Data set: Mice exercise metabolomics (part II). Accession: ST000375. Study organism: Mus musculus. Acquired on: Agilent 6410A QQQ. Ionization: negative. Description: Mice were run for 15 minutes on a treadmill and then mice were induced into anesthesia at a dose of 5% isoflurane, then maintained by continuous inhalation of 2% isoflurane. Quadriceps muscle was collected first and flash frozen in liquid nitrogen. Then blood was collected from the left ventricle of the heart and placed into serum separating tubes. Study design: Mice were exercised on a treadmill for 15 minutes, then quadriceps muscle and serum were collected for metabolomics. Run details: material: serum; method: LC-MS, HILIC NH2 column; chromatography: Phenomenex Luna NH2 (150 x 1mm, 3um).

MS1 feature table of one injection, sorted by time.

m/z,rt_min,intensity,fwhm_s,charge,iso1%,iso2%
314.911,21.08,1.8e3,14,-,-,-
176.051,21.08,1.3e3,15,-,-,-
171.141,21.08,8.9e2,52,-,-,-
212.935,21.08,7.6e2,23,-,-,-
311.912,21.10,1.6e3,37,-,-,-
325.018,21.10,8.0e2,8,-,-,-
283.269,21.11,1.8e3,8,-,-,-
290.909,21.11,9.1e2,13,-,-,-
477.266,21.11,8.2e2,42,1,43,-
221.844,21.11,7.4e2,33,-,-,-
461.272,21.13,9.6e2,41,-,-,-
635.365,21.13,7.6e2,8,-,-,-
219.848,21.15,1.2e3,41,-,-,-
285.102,21.15,8.8e2,19,-,-,-
208.075,21.15,8.2e2,23,-,-,-
174.960,21.16,1.6e3,8,-,-,-
318.889,21.16,7.7e2,40,-,-,-
160.845,21.20,1.6e3,33,-,-,-
199.808,21.20,1.2e3,43,-,-,-
440.875,21.20,1.2e3,39,-,-,-
268.902,21.20,1.1e3,28,-,-,-
198.958,21.20,1.1e3,36,-,-,-
414.878,21.20,9.8e2,77,-,-,-
209.938,21.21,1.8e3,59,-,-,-
297.825,21.21,1.6e3,63,-,-,-
211.933,21.23,9.4e2,14,-,-,-
134.900,21.23,8.1e2,10,-,-,-
501.261,21.23,7.9e2,9,-,-,-
365.890,21.23,7.3e2,33,-,-,-
260.925,21.25,9.4e2,21,-,-,-
259.923,21.26,1.6e3,23,-,-,-
260.919,21.28,9.4e2,12,-,-,-
143.110,21.30,9.5e2,32,-,-,-
366.892,21.31,1.5e3,51,-,-,-
249.041,21.31,1.3e3,16,-,-,-
257.821,21.31,1.3e3,29,-,-,-
299.820,21.31,1.1e3,14,-,-,-
370.872,21.31,9.3e2,49,-,-,-
197.042,21.31,9.3e2,31,-,-,-
444.241,21.33,8.4e2,26,-,-,-
290.911,21.33,8.1e2,11,-,-,-
191.022,21.35,2.0e3,46,-,-,-
289.910,21.35,9.2e2,4,-,-,-
325.024,21.35,8.1e2,9,-,-,-
274.883,21.36,1.0e3,15,-,-,-
449.292,21.36,7.8e2,30,-,-,-
433.297,21.38,9.3e2,21,-,-,-
294.892,21.38,8.4e2,31,-,-,-
209.069,21.38,6.7e2,28,-,-,-
337.900,21.40,1.9e3,27,-,-,-
276.933,21.40,1.4e3,35,-,-,-
249.044,21.40,1.2e3,6,-,-,-
260.925,21.40,1.0e3,10,-,-,-
287.913,21.41,2.2e3,13,-,-,-
173.963,21.41,1.5e3,5,-,-,-
311.910,21.41,1.4e3,20,-,-,-
332.919,21.41,1.4e3,54,-,-,-
257.929,21.45,2.0e3,6,-,-,-
174.960,21.45,1.7e3,24,-,-,-
249.038,21.45,1.4e3,10,-,-,-
299.825,21.45,1.1e3,6,-,-,-
456.833,21.45,8.7e2,87,-,-,-
504.286,21.45,7.0e2,5,-,-,-
194.908,21.46,1.5e3,21,-,-,-
199.811,21.46,1.3e3,8,-,-,-
329.924,21.46,8.4e2,52,-,-,-
477.272,21.46,7.6e2,14,-,-,-
489.287,21.48,1.1e3,10,-,-,-
134.897,21.48,8.1e2,42,-,-,-
164.839,21.48,7.4e2,22,-,-,-
350.861,21.48,7.2e2,17,-,-,-
261.059,21.50,1.1e3,68,-,-,-
397.866,21.50,1.0e3,26,-,-,-
285.102,21.50,8.3e2,10,-,-,-
395.867,21.50,7.9e2,17,-,-,-
208.073,21.50,7.0e2,22,-,-,-
197.811,21.51,2.2e3,127,-,-,-
230.918,21.51,7.2e2,20,-,-,-
503.278,21.53,1.2e3,41,-,-,-
195.813,21.56,2.0e3,44,-,-,-
958.972,21.56,1.4e3,67,-,-,-
249.042,21.58,1.5e3,11,-,-,-
143.112,21.58,8.3e2,12,-,-,-
193.058,21.58,6.9e2,13,-,-,-
338.899,21.60,1.4e3,33,-,-,-
299.822,21.60,1.1e3,8,-,-,-
260.921,21.60,1.1e3,14,-,-,-
501.266,21.60,7.1e2,37,-,-,-
287.916,21.61,2.3e3,39,-,-,-
257.926,21.61,2.0e3,14,-,-,-
214.919,21.61,1.6e3,17,-,-,-
461.275,21.61,6.9e2,30,-,-,-
290.913,21.66,9.0e2,32,-,-,-
174.963,21.68,1.4e3,8,-,-,-
299.826,21.68,1.0e3,21,-,-,-
199.809,21.68,9.9e2,60,-,-,-
219.851,21.68,9.4e2,21,-,-,-
337.905,21.70,1.4e3,11,-,-,-
505.276,21.71,6.9e2,59,-,-,-
176.047,21.73,1.4e3,56,-,-,-
198.956,21.73,1.4e3,13,-,-,-
380.912,21.73,9.2e2,8,-,-,-
134.902,21.73,7.2e2,12,-,-,-
272.887,21.75,2.0e3,20,-,-,-
155.951,21.75,1.3e3,43,-,-,-
534.811,21.75,1.1e3,81,-,-,-
489.279,21.75,9.1e2,73,-,-,-
313.915,21.76,1.3e3,9,-,-,-
527.971,21.76,1.0e3,9,-,-,-
398.873,21.76,8.7e2,8,-,-,-
329.930,21.76,8.1e2,14,-,-,-
370.876,21.76,7.4e2,7,-,-,-
221.848,21.76,7.1e2,12,-,-,-
257.824,21.78,1.3e3,21,-,-,-
372.974,21.78,1.1e3,39,-,-,-
521.009,21.78,1.0e3,10,-,-,-
378.995,21.78,7.5e2,31,-,-,-
456.838,21.78,7.4e2,8,-,-,-
285.097,21.80,1.1e3,18,-,-,-
426.023,21.80,8.0e2,8,-,-,-
115.081,21.80,7.9e2,34,-,-,-
208.078,21.81,8.2e2,23,-,-,-
257.929,21.83,1.9e3,18,-,-,-
249.038,21.85,1.2e3,6,-,-,-
997.014,21.85,9.6e2,143,-,-,-
143.112,21.85,8.7e2,20,-,-,-
433.300,21.85,8.3e2,14,-,-,-
290.908,21.85,7.6e2,14,-,-,-
116.966,21.86,7.5e2,40,-,-,-
209.069,21.86,7.2e2,17,-,-,-
255.826,21.88,1.4e3,37,-,-,-
191.024,21.90,1.3e3,9,-,-,-
283.267,21.91,1.7e3,18,1,21,-
248.975,21.91,1.3e3,35,-,-,-
230.922,21.91,7.1e2,16,-,-,-
339.035,21.91,6.9e2,36,-,-,-
211.935,21.93,8.9e2,11,-,-,-
456.831,21.93,8.4e2,7,-,-,-
578.819,21.93,7.7e2,44,-,-,-
350.864,21.95,6.7e2,11,-,-,-
249.042,21.96,1.3e3,7,-,-,-
261.061,21.98,8.2e2,15,-,-,-
325.023,22.00,8.3e2,95,-,-,-
186.976,22.00,7.3e2,14,-,-,-
193.056,22.01,6.7e2,26,-,-,-
366.891,22.06,1.6e3,37,-,-,-
318.889,22.06,7.6e2,25,-,-,-
475.850,22.06,7.1e2,10,-,-,-
157.127,22.08,1.2e3,24,-,-,-
331.922,22.08,9.6e2,20,-,-,-
177.047,22.08,7.3e2,6,-,-,-
293.894,22.10,8.7e2,23,-,-,-
314.908,22.11,2.2e3,56,-,-,-
214.920,22.11,1.7e3,10,-,-,-
160.847,22.11,1.6e3,37,-,-,-
439.879,22.11,8.9e2,55,-,-,-
116.967,22.11,7.5e2,9,-,-,-
352.865,22.13,7.8e2,6,-,-,-
276.935,22.16,1.2e3,50,-,-,-
311.913,22.21,1.7e3,81,-,-,-
230.918,22.21,7.3e2,18,-,-,-
221.846,22.21,7.1e2,19,-,-,-
259.924,22.23,1.6e3,72,-,-,-
194.938,22.23,9.2e2,19,-,-,-
219.849,22.23,8.6e2,29,-,-,-
806.995,22.23,7.4e2,9,-,-,-
440.874,22.25,1.9e3,78,-,-,-
157.126,22.25,1.2e3,14,-,-,-
211.935,22.25,8.9e2,41,-,-,-
477.264,22.26,7.8e2,33,-,-,-
209.938,22.28,1.8e3,25,-,-,-
257.819,22.28,1.3e3,11,-,-,-
299.822,22.28,1.1e3,19,-,-,-
268.901,22.30,8.9e2,12,-,-,-
310.905,22.31,2.3e3,53,-,-,-
255.825,22.33,1.1e3,20,-,-,-
380.908,22.33,9.1e2,36,-,-,-
500.841,22.33,7.4e2,48,-,-,-
152.942,22.33,6.6e2,6,-,-,-
174.958,22.35,2.0e3,39,-,-,-
289.912,22.35,1.1e3,42,-,-,-
534.807,22.35,1.0e3,5,-,-,-
219.846,22.35,9.8e2,11,-,-,-
503.279,22.35,9.7e2,64,-,-,-
578.817,22.35,7.9e2,16,-,-,-
174.063,22.36,6.8e2,16,-,-,-
249.041,22.38,1.3e3,15,-,-,-
162.843,22.40,1.5e3,7,-,-,-
257.823,22.40,1.1e3,7,-,-,-
705.994,22.40,6.8e2,66,-,-,-
209.071,22.40,6.7e2,8,-,-,-
397.867,22.41,1.2e3,56,-,-,-
193.055,22.41,8.9e2,22,-,-,-
116.964,22.45,8.7e2,21,-,-,-
806.988,22.45,7.4e2,13,-,-,-
195.812,22.46,1.6e3,17,-,-,-
313.911,22.50,1.5e3,121,-,-,-
248.975,22.51,1.1e3,35,-,-,-
475.846,22.51,9.2e2,48,-,-,-
285.105,22.51,8.9e2,10,-,-,-
115.077,22.51,7.0e2,18,-,-,-
274.885,22.53,1.1e3,70,-,-,-
261.059,22.53,9.2e2,24,-,-,-
370.874,22.53,9.0e2,6,-,-,-
366.888,22.55,1.3e3,18,-,-,-
290.910,22.55,8.1e2,21,-,-,-
316.894,22.55,6.9e2,25,-,-,-
186.976,22.55,6.9e2,5,-,-,-
197.044,22.56,7.1e2,12,-,-,-
59.016,22.58,8.7e2,14,-,-,-
439.883,22.58,7.3e2,8,-,-,-
365.888,22.60,9.1e2,12,-,-,-
198.958,22.61,1.4e3,10,-,-,-
380.912,22.61,1.2e3,17,-,-,-
543.966,22.61,9.9e2,12,-,-,-
331.922,22.61,9.4e2,24,-,-,-
219.847,22.63,9.4e2,16,-,-,-
212.934,22.63,7.8e2,18,-,-,-
442.017,22.63,7.1e2,9,-,-,-
256.239,22.63,7.0e2,30,-,-,-
1040.043,22.65,7.0e2,20,-,-,-
195.817,22.66,1.5e3,12,-,-,-
255.827,22.66,1.3e3,11,-,-,-
176.047,22.66,1.3e3,34,-,-,-
352.861,22.66,9.8e2,30,-,-,-
473.848,22.66,6.6e2,54,-,-,-
414.877,22.68,1.1e3,37,-,-,-
395.871,22.68,1.1e3,71,-,-,-
299.823,22.68,9.6e2,20,-,-,-
177.044,22.68,7.1e2,27,-,-,-
160.846,22.70,1.5e3,15,-,-,-
199.809,22.70,1.1e3,39,-,-,-
372.975,22.70,9.7e2,49,-,-,-
219.852,22.70,8.2e2,19,-,-,-
248.046,22.70,7.0e2,12,-,-,-
370.871,22.71,1.1e3,75,-,-,-
194.908,22.71,1.0e3,7,-,-,-
156.949,22.71,1.0e3,54,-,-,-
403.074,22.73,8.1e2,10,-,-,-
276.938,22.75,1.5e3,14,-,-,-
366.895,22.75,1.2e3,10,-,-,-
116.967,22.75,8.3e2,20,-,-,-
350.860,22.75,7.2e2,12,-,-,-
297.826,22.76,1.7e3,47,-,-,-
380.905,22.76,9.5e2,22,-,-,-
194.939,22.76,8.6e2,8,-,-,-
195.814,22.80,1.7e3,34,-,-,-
214.918,22.80,1.6e3,44,-,-,-
255.826,22.80,1.1e3,39,-,-,-
441.872,22.80,6.7e2,22,-,-,-
198.959,22.81,1.3e3,30,-,-,-
176.051,22.81,1.2e3,19,-,-,-
395.871,22.81,1.2e3,19,-,-,-
283.268,22.85,1.7e3,51,-,-,-
211.933,22.85,7.3e2,12,-,-,-
257.824,22.86,1.2e3,45,-,-,-
115.079,22.86,7.3e2,50,-,-,-
259.926,22.88,1.7e3,35,-,-,-
332.920,22.88,1.7e3,63,-,-,-
329.927,22.88,1.1e3,29,-,-,-
365.891,22.88,7.4e2,28,-,-,-
257.928,22.90,2.3e3,67,-,-,-
272.887,22.90,2.1e3,56,-,-,-
260.922,22.90,1.4e3,68,-,-,-
261.062,22.90,1.1e3,45,-,-,-
219.847,22.91,1.0e3,7,-,-,-
439.878,22.93,9.8e2,76,-,-,-
314.911,22.95,2.2e3,52,-,-,-
253.020,22.95,7.4e2,10,-,-,-
318.890,22.96,1.0e3,52,-,-,-
193.059,22.96,9.0e2,30,-,-,-
287.916,23.00,2.2e3,54,-,-,-
338.902,23.00,1.6e3,29,-,-,-
171.143,23.01,7.7e2,14,-,-,-
268.905,23.01,7.6e2,26,-,-,-
398.866,23.03,1.2e3,154,-,-,-
274.886,23.03,9.8e2,6,-,-,-
208.074,23.03,9.6e2,35,-,-,-
143.111,23.03,9.0e2,26,-,-,-
578.820,23.03,8.5e2,26,-,-,-
193.062,23.03,7.2e2,7,-,-,-
366.892,23.05,1.3e3,34,-,-,-
157.127,23.06,1.2e3,47,-,-,-
293.895,23.06,9.5e2,34,-,-,-
412.830,23.06,7.4e2,47,-,-,-
311.913,23.08,1.8e3,29,-,-,-
313.909,23.08,1.5e3,10,-,-,-
276.934,23.08,1.3e3,28,-,-,-
191.023,23.08,1.1e3,72,-,-,-
352.863,23.08,9.7e2,36,-,-,-
219.851,23.11,8.4e2,43,-,-,-
249.042,23.13,1.3e3,33,-,-,-
156.949,23.13,1.1e3,24,-,-,-
299.821,23.13,9.8e2,25,-,-,-
379.908,23.13,8.1e2,10,-,-,-
198.957,23.15,1.5e3,10,-,-,-
332.917,23.16,1.9e3,6,-,-,-
311.915,23.16,1.7e3,37,-,-,-
370.874,23.18,1.1e3,34,-,-,-
489.276,23.18,7.2e2,36,-,-,-
285.105,23.20,1.0e3,22,-,-,-
194.913,23.20,8.9e2,7,-,-,-
477.264,23.21,7.5e2,48,-,-,-
274.883,23.23,1.2e3,14,-,-,-
209.938,23.25,1.8e3,50,-,-,-
414.878,23.25,9.5e2,12,-,-,-
211.939,23.25,9.3e2,14,-,-,-
293.897,23.25,8.3e2,7,-,-,-
350.865,23.25,7.7e2,30,-,-,-
209.942,23.26,1.7e3,12,-,-,-
331.927,23.26,1.1e3,9,-,-,-
380.909,23.26,1.0e3,31,-,-,-
248.980,23.26,9.3e2,5,-,-,-
208.079,23.26,8.2e2,14,-,-,-
186.977,23.26,7.8e2,38,-,-,-
160.845,23.28,1.4e3,33,-,-,-
276.938,23.28,1.4e3,21,-,-,-
297.827,23.30,1.5e3,41,-,-,-
195.818,23.30,1.2e3,19,-,-,-
395.871,23.30,1.1e3,16,-,-,-
199.811,23.30,9.5e2,11,-,-,-
880.015,23.30,6.7e2,8,-,-,-
209.069,23.31,6.8e2,8,-,-,-
268.908,23.33,7.4e2,17,-,-,-
194.908,23.35,1.1e3,8,-,-,-
260.925,23.35,1.0e3,12,-,-,-
248.977,23.35,1.0e3,22,-,-,-
162.840,23.35,9.9e2,8,-,-,-
194.937,23.35,9.3e2,8,-,-,-
500.841,23.35,8.0e2,97,-,-,-
171.146,23.36,7.3e2,9,-,-,-
257.824,23.38,1.4e3,30,-,-,-
518.856,23.38,1.2e3,18,-,-,-
274.887,23.38,1.2e3,6,-,-,-
197.812,23.40,1.7e3,26,-,-,-
338.899,23.40,1.4e3,10,-,-,-
297.824,23.40,1.1e3,8,-,-,-
318.893,23.40,9.4e2,20,-,-,-
186.975,23.40,7.8e2,22,-,-,-
157.125,23.43,1.2e3,8,-,-,-
255.825,23.43,1.1e3,20,-,-,-
209.072,23.43,7.0e2,25,-,-,-
255.831,23.45,8.7e2,9,-,-,-
287.916,23.46,1.9e3,15,-,-,-
325.022,23.46,7.5e2,22,-,-,-
230.922,23.46,7.5e2,27,-,-,-
196.907,23.48,1.5e3,151,-,-,-
195.814,23.48,1.5e3,17,-,-,-
299.826,23.50,9.9e2,15,-,-,-
214.920,23.51,2.0e3,23,-,-,-
160.844,23.51,1.3e3,15,-,-,-
475.847,23.51,1.2e3,40,-,-,-
199.807,23.51,8.9e2,17,-,-,-
365.893,23.53,7.9e2,17,-,-,-
412.828,23.53,7.5e2,20,-,-,-
272.888,23.55,1.9e3,37,-,-,-
338.903,23.55,1.5e3,27,-,-,-
198.958,23.55,1.4e3,12,-,-,-
260.922,23.55,1.2e3,8,-,-,-
186.979,23.55,7.9e2,11,-,-,-
290.908,23.56,9.1e2,54,-,-,-
193.058,23.56,7.9e2,20,-,-,-
372.975,23.56,7.8e2,27,-,-,-
209.938,23.58,1.9e3,20,-,-,-
332.921,23.58,1.7e3,30,-,-,-
329.925,23.58,9.6e2,17,-,-,-
503.279,23.60,9.5e2,33,-,-,-
137.939,23.60,6.7e2,20,-,-,-
297.825,23.61,1.6e3,10,-,-,-
143.112,23.61,8.6e2,15,-,-,-
473.849,23.61,7.0e2,53,-,-,-
310.904,23.63,2.3e3,15,-,-,-
157.125,23.65,1.2e3,7,-,-,-
487.288,23.65,9.6e2,41,-,-,-
397.869,23.66,1.6e3,58,-,-,-
198.962,23.66,1.2e3,9,-,-,-
209.942,23.68,1.6e3,16,-,-,-
116.965,23.68,8.2e2,11,-,-,-
257.827,23.70,9.4e2,8,-,-,-
325.029,23.70,8.5e2,7,-,-,-
194.941,23.71,8.0e2,10,-,-,-
474.845,23.73,2.3e3,141,-,-,-
230.919,23.73,9.9e2,38,-,-,-
214.920,23.75,1.8e3,31,-,-,-
198.957,23.75,1.3e3,11,-,-,-
352.860,23.75,1.1e3,28,-,-,-
380.907,23.75,1.1e3,46,-,-,-
272.888,23.76,1.8e3,12,-,-,-
274.884,23.76,1.3e3,73,-,-,-
293.893,23.76,8.3e2,33,-,-,-
370.870,23.78,1.2e3,14,-,-,-
261.061,23.78,1.0e3,32,-,-,-
310.908,23.80,2.3e3,10,-,-,-
311.915,23.80,1.6e3,15,-,-,-
162.841,23.80,1.4e3,30,-,-,-
297.825,23.80,1.3e3,24,-,-,-
156.947,23.80,1.1e3,12,-,-,-
329.926,23.80,1.1e3,10,-,-,-
116.968,23.80,8.7e2,12,-,-,-
332.920,23.81,1.8e3,9,-,-,-
